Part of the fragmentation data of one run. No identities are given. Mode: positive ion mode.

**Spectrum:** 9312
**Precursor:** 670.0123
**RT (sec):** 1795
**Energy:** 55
   mass/charge         height
-----------------------------
      172.6328            999
      342.7246            978
      498.1879            971
      149.9769            953
      132.5917            863
      146.6323            793
      164.7015            793

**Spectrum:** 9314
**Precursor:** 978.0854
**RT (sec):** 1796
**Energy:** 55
   mass/charge         height
-----------------------------
      651.3518            999
      200.9816            851
      448.5256            818
      238.2253            755

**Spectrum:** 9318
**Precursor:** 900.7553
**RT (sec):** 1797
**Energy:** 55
   mass/charge         height
-----------------------------
      777.9750            999
      674.0381            870
      865.2864            786
      763.5575            765
      474.3779            730
      354.8052            682
       86.0096            628

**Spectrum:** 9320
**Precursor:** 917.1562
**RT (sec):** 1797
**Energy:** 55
   mass/charge         height
-----------------------------
      541.7584            999
      846.9420            740
      167.0414            650
      236.2455            637

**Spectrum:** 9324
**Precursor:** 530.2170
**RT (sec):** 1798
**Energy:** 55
   mass/charge         height
-----------------------------
      236.8156            999
       91.9881            951
      167.9031            843
       85.9683            799

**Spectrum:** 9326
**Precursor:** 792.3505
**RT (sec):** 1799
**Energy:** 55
   mass/charge         height
-----------------------------
      463.5346            999
      124.0308            985
      393.4001            952
       87.9689            859
      250.9242            839

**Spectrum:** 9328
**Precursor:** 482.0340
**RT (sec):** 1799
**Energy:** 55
   mass/charge         height
-----------------------------
       82.6225            999
      118.0383            930
       68.0691            763
       76.4068            759
       50.7995            737
       55.9809            686

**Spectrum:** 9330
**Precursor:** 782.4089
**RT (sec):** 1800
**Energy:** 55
   mass/charge         height
-----------------------------
      325.3188            999
      588.5050            941
      237.8916            859
      650.1772            828
      504.2925            810
       92.0288            758
      449.0296            724
      178.9230            680
       59.9973            672

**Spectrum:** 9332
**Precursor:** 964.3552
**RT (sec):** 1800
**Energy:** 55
   mass/charge         height
-----------------------------
      647.4177            999
      618.0973            904
      170.0918            888
      120.9958            764

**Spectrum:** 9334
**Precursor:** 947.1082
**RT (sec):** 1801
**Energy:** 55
   mass/charge         height
-----------------------------
      650.1290            999
      171.2836            927
      127.5460            887
       78.7836            885
      279.3053            848
      132.7134            822
       83.5715            793
       74.9378            758

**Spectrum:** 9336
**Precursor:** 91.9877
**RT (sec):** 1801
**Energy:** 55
   mass/charge         height
-----------------------------
       75.5515            999
       55.9612            890
       71.5840            882
       66.5780            847
       59.3483            835
       55.1548            775

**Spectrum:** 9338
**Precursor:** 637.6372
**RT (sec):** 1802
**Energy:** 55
   mass/charge         height
-----------------------------
      555.4241            999
      565.4209            939
      626.8334            922
      134.0915            891
      106.8737            854
      236.2459            838
      255.7386            819
      250.1836            806

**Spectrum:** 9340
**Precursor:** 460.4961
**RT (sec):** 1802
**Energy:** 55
   mass/charge         height
-----------------------------
      220.2516            999
      403.7712            910
      344.0672            874
      384.2186            830
       84.9617            772
      202.7965            759

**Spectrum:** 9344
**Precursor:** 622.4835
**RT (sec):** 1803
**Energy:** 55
   mass/charge         height
-----------------------------
      555.4915            999
      161.1727            966
      100.1061            900
      133.9635            812

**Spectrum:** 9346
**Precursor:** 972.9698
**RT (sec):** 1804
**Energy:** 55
   mass/charge         height
-----------------------------
      762.0021            999
      172.9620            793
      943.9236            792
      140.9651            720
      287.7119            689
      283.7625            651

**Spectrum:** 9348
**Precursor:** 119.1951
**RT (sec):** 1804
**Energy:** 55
   mass/charge         height
-----------------------------
       96.6432            999
       88.7638            926
       75.2626            903
       85.9756            835
       80.6413            789
       69.9916            751
       58.6955            743

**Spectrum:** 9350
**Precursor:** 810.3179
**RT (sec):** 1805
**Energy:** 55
   mass/charge         height
-----------------------------
      326.0508            999
      502.2954            945
      103.8853            837
      341.8467            813
      232.0718            806

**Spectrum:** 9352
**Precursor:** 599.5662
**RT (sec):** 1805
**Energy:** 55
   mass/charge         height
-----------------------------
      386.0954            999
      424.0815            951
      276.9854            815
       96.0756            765

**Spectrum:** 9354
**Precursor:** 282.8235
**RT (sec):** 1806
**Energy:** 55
   mass/charge         height
-----------------------------
      198.2153            999
      167.4117            916
      143.5255            896
      147.3662            796
       60.8723            789
      116.0099            751

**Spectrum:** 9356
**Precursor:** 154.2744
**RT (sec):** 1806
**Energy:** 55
   mass/charge         height
-----------------------------
       69.9789            999
       78.1450            868
       72.2060            864
       72.7555            770

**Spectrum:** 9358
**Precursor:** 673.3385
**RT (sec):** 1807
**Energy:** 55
   mass/charge         height
-----------------------------
       87.0019            999
      442.0190            998
      505.8415            983
      181.7555            909
      119.6165            906
       79.4817            858
       86.3901            853
       69.4279            780
       54.6266            759

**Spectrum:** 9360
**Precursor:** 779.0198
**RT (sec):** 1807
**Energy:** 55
   mass/charge         height
-----------------------------
      717.6946            999
      742.4443            930
      558.9626            917
      359.6530            893
      402.3291            865
      154.8601            836

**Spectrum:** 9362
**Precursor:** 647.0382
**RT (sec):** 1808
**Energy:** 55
   mass/charge         height
-----------------------------
      470.6061            999
      405.0961            911
       96.3441            899
      129.0703            869
      128.8193            848
      128.5883            816
       71.4359            811
       70.3676            808
       71.1431            768
       75.8611            752
       50.8393            712
       68.2930            684

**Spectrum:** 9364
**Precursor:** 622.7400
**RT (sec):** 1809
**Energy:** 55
   mass/charge         height
-----------------------------
      498.3052            999
      112.6133            863
      162.0317            813
      164.5148            812
      112.6481            761
       70.1109            754
       74.4048            704
       56.3462            704
       73.2037            671
       73.6733            671
      102.7657            669

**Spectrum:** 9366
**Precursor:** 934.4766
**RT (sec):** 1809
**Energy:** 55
   mass/charge         height
-----------------------------
      710.2255            999
      337.6686            692
      355.0570            606
      113.9596            596
      330.7385            587
      141.0679            586

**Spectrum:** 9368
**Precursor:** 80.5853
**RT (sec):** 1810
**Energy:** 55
   mass/charge         height
-----------------------------
       77.9534            999

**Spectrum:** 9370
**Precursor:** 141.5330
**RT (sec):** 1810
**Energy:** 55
   mass/charge         height
-----------------------------
       66.8112            999
       56.7607            916

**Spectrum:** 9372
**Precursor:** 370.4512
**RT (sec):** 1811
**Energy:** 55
   mass/charge         height
-----------------------------
      266.7168            999
       91.9882            939
      348.9438            935
      267.2697            930
       56.9978            639

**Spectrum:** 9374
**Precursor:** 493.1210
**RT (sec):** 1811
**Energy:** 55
   mass/charge         height
-----------------------------
      190.4269            999
      203.6374            922
      479.9107            858
      138.6683            807
      110.6850            758
       92.2612            751

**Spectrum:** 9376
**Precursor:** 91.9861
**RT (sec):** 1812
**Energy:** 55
   mass/charge         height
-----------------------------
       83.5724            999
       50.7576            939
       58.7255            882

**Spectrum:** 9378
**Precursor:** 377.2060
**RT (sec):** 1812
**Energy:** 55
   mass/charge         height
-----------------------------
      325.8419            999
      372.8727            982
      298.0735            895
       54.9939            769

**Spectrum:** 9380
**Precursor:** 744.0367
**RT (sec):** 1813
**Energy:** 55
   mass/charge         height
-----------------------------
      592.9612            999
       82.2157            973
       98.7182            933
       91.9879            921
       84.9579            830
       67.2531            814

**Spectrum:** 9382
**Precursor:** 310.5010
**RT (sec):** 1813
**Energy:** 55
   mass/charge         height
-----------------------------
       94.1553            999
       68.0156            912
       61.9996            838
       55.3487            751
       68.9035            720

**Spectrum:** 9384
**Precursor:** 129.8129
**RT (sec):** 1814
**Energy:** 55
   mass/charge         height
-----------------------------
      101.5510            999
       91.5714            988
       79.4028            972
       99.5620            912
       62.9869            887
       66.8354            877
       74.4467            831
       90.9499            793
       55.2800            763

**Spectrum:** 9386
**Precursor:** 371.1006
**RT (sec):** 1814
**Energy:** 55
   mass/charge         height
-----------------------------
      249.5544            999
      332.4420            948
      122.1157            942
       86.4618            857
       91.4909            841

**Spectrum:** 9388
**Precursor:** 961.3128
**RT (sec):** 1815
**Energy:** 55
   mass/charge         height
-----------------------------
       76.9112            999
      523.8613            968
      378.1900            963
      657.0593            941
      537.3754            918
      162.0139            893
       88.9242            782

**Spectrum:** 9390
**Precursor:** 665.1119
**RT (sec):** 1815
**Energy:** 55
   mass/charge         height
-----------------------------
      625.4053            999
      471.4539            983
      106.1086            861
      137.1391            845
      466.0608            830

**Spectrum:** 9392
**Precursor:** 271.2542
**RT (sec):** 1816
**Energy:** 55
   mass/charge         height
-----------------------------
      145.9514            999
      197.4478            912
      145.6589            903
       87.8522            870
      127.0283            866
      118.6889            853
       88.4615            792
       53.4315            719

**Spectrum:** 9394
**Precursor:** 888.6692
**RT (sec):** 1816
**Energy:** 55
   mass/charge         height
-----------------------------
      598.9294            999
      791.6106            993
       90.0618            866
      277.1389            786
      121.0637            769

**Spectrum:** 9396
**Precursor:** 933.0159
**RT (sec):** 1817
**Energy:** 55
   mass/charge         height
-----------------------------
      445.1865            999
      342.1065            966
      550.9216            957
      119.0978            939
      813.9504            901
      184.9371            785

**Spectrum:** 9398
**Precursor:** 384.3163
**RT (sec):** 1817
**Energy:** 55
   mass/charge         height
-----------------------------
      173.5618            999
      128.7291            967
      127.1869            922
      130.8463            802
       77.9861            774

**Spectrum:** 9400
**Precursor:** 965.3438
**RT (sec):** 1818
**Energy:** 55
   mass/charge         height
-----------------------------
      793.1097            999
      910.0786            997
      515.3890            973
      376.8313            935
      312.3332            906
      845.8959            857
      308.3587            812

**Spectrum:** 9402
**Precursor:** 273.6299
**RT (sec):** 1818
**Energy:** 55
   mass/charge         height
-----------------------------
      169.7654            999
      158.4908            868
       75.2076            806
      187.9008            798
       71.3049            781
       69.8245            735
       73.9007            673

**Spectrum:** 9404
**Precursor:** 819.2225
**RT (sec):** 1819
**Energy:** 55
   mass/charge         height
-----------------------------
      492.4879            999
       60.9885            867
      109.8902            862
      251.1657            838
       63.0308            806

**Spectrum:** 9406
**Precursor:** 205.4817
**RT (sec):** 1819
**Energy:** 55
   mass/charge         height
-----------------------------
       69.5420            999
       76.5779            871
       65.1057            870
       60.9611            848
      107.5752            847
       60.4517            831
       53.7120            819
       64.8875            818
       56.4414            758
       51.8551            679

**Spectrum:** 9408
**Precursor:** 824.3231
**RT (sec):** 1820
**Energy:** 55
   mass/charge         height
-----------------------------
      317.3470            999
       88.3372            753

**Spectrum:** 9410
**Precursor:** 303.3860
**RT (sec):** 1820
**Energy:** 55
   mass/charge         height
-----------------------------
      225.0188            999
      100.8544            914
      296.0735            842
       84.1174            796
       61.9967            772
       54.9646            712

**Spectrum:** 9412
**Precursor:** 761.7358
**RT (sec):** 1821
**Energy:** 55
   mass/charge         height
-----------------------------
      328.9221            999
      362.1854            987
      317.2732            959
       54.0442            871
      301.0491            851

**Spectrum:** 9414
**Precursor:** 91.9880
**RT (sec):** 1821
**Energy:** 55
   mass/charge         height
-----------------------------
       84.5994            999
       68.4341            867
       77.9137            818
       81.7671            813
       55.6226            802
       50.2256            738
       67.4371            735
       66.0460            721

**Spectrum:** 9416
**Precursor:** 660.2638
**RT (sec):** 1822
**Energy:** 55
   mass/charge         height
-----------------------------
      198.8146            999
      608.5931            953
      399.9214            893
      416.5007            839
      127.9446            780
       75.8943            771
      123.9942            750
      384.1953            737
       62.9745            638
       74.0305            638

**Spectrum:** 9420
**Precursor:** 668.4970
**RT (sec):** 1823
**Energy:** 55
   mass/charge         height
-----------------------------
      186.1389            999
      562.3938            946
      411.1129            900
      249.8577            821
      113.0257            766
       50.9501            699

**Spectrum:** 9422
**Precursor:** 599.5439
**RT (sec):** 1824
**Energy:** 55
   mass/charge         height
-----------------------------
      264.1781            999
      392.1750            895
      559.2092            859
      336.3196            843
      185.8223            817

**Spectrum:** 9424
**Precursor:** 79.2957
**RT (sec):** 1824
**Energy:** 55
   mass/charge         height
-----------------------------
       74.5500            999
       56.7896            872
       63.3857            836
       53.1195            761

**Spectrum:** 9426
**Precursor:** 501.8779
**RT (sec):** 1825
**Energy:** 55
   mass/charge         height
-----------------------------
      118.8683            999
       99.3642            942
      186.7347            921
      146.9144            904
      152.9194            822
       67.5787            815
      137.7860            802
       84.7473            784
       98.6979            769

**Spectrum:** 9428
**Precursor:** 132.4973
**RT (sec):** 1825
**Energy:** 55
   mass/charge         height
-----------------------------
       63.4613            999
       86.8443            945
       78.2723            934
       61.0533            913
       76.3930            913
       76.2910            878
       57.9370            826
       52.3739            799
       65.7928            799

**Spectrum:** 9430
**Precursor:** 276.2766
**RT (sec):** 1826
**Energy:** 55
   mass/charge         height
-----------------------------
      114.8685            999
       69.9148            868
       61.9500            741
       51.0082            695

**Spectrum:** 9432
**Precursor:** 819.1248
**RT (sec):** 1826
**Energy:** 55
   mass/charge         height
-----------------------------
      577.4477            999
      510.8929            993
      758.1389            980
      318.7663            901
      802.7080            869
      611.1337            854
      461.2848            844
      341.0691            753
      216.7856            715
       58.9836            658
       59.9167            591

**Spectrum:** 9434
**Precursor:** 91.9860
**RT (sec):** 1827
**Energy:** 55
   mass/charge         height
-----------------------------
       54.1113            999
       57.6918            935
       83.6694            930
       62.9650            900

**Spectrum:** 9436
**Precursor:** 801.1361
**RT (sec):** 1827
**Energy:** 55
   mass/charge         height
-----------------------------
      383.9687            999
      307.1689            909
      725.6999            861
       73.9338            739
      128.0338            734

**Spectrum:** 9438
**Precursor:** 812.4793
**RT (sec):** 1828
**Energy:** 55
   mass/charge         height
-----------------------------
      217.8006            999
      520.2620            914
      406.6973            911
      733.5199            857
      523.3527            815
      685.5399            810
      106.9751            781
       93.9394            780
       92.1083            747
      380.9034            680
       60.9260            624

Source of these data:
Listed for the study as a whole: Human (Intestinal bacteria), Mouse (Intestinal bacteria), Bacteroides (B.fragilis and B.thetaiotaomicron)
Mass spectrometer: Thermo Q-Exactive HF
Run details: treatment: 13C-labelled inulin tracer; material: culture medium supernatant; time: 24 h; method: Fmoc-derivatization-LC-HRMS
Project: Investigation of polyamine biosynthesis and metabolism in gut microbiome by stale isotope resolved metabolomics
